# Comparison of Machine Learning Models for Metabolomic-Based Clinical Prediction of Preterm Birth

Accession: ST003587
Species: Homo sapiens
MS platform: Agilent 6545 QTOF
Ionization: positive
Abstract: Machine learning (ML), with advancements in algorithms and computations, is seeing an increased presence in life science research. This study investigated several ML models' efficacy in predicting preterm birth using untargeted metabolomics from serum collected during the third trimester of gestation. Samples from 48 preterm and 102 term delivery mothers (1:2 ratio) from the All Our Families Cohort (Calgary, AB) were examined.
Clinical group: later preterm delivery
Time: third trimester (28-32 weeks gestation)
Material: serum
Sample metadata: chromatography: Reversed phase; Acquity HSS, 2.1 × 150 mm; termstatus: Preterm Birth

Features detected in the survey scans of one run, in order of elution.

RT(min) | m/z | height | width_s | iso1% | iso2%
14.77 | 656.425 | 9.4e2 | 18 | 52 | -
14.77 | 75.945 | 8.5e2 | 13 | - | -
14.77 | 162.944 | 1.4e3 | 12 | - | -
14.77 | 78.999 | 1.4e3 | 8 | - | -
14.78 | 116.971 | 7.1e2 | 14 | - | -
14.79 | 100.075 | 7.9e2 | 12 | - | -
14.80 | 595.492 | 1.5e3 | 9 | - | -
14.82 | 612.517 | 9.4e2 | 7 | 33 | -
14.83 | 577.480 | 8.0e2 | 12 | - | -
14.85 | 614.534 | 4.5e3 | 11 | 34 | 7
14.87 | 299.257 | 2.8e3 | 5 | 18 | -
14.87 | 655.424 | 2.7e3 | 19 | - | -
14.87 | 597.506 | 1.6e3 | 14 | 34 | -
14.87 | 253.252 | 9.6e2 | 10 | - | -
14.88 | 263.236 | 1.6e3 | 6 | 21 | -
15.00 | 651.418 | 1.2e3 | 17 | - | -
15.08 | 641.470 | 7.4e2 | 2 | - | -
15.08 | 90.507 | 2.4e3 | 1 | - | -
15.99 | 924.013 | 3.5e3 | 57 | - | -
16.10 | 122.053 | 3.8e3 | 65 | - | -
18.31 | 118.122 | 8.6e2 | 5 | - | -
